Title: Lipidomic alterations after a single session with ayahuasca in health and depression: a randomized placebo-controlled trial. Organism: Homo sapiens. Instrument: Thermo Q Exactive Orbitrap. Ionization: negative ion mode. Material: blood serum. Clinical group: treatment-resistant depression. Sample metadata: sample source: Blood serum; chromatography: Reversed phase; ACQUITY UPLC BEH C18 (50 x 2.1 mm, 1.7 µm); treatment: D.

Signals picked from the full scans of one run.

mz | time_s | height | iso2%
423.4209 | 740 | 1.6e5 | -
227.0926 | 741 | 4.0e5 | -
301.1294 | 741 | 3.9e5 | -
371.1714 | 741 | 3.9e5 | -
417.2497 | 741 | 3.6e5 | -
271.1554 | 741 | 3.4e5 | -
473.2809 | 741 | 3.2e5 | -
397.3322 | 741 | 2.6e5 | -
341.1605 | 741 | 2.2e5 | -
508.2399 | 741 | 2.0e5 | -
471.2597 | 741 | 1.9e5 | -
475.1752 | 741 | 1.9e5 | -
274.1379 | 741 | 1.7e5 | -
247.1187 | 741 | 1.6e5 | -
399.2389 | 741 | 3.3e5 | -
206.9946 | 741 | 3.2e5 | -
301.2022 | 741 | 3.0e5 | -
141.0225 | 741 | 2.6e5 | -
422.3021 | 741 | 2.5e5 | -
227.0538 | 741 | 2.5e5 | -
413.3270 | 741 | 1.9e5 | -
358.9619 | 741 | 1.9e5 | -
283.2282 | 742 | 3.0e5 | -
355.2854 | 742 | 2.8e5 | -
478.2295 | 742 | 2.2e5 | -
269.1031 | 742 | 2.0e5 | -
483.1735 | 742 | 2.0e5 | -
281.1398 | 742 | 2.0e5 | -
331.2127 | 742 | 2.0e5 | -
536.2710 | 742 | 1.8e5 | -
447.2709 | 742 | 1.8e5 | -
309.1737 | 743 | 3.9e5 | -
285.1346 | 743 | 3.8e5 | -
401.1816 | 743 | 3.3e5 | -
475.2908 | 743 | 2.3e5 | -
317.0369 | 743 | 2.1e5 | -
432.9509 | 743 | 2.0e5 | -
363.1216 | 743 | 2.0e5 | -
227.1290 | 743 | 4.2e5 | -
155.1078 | 743 | 3.9e5 | -
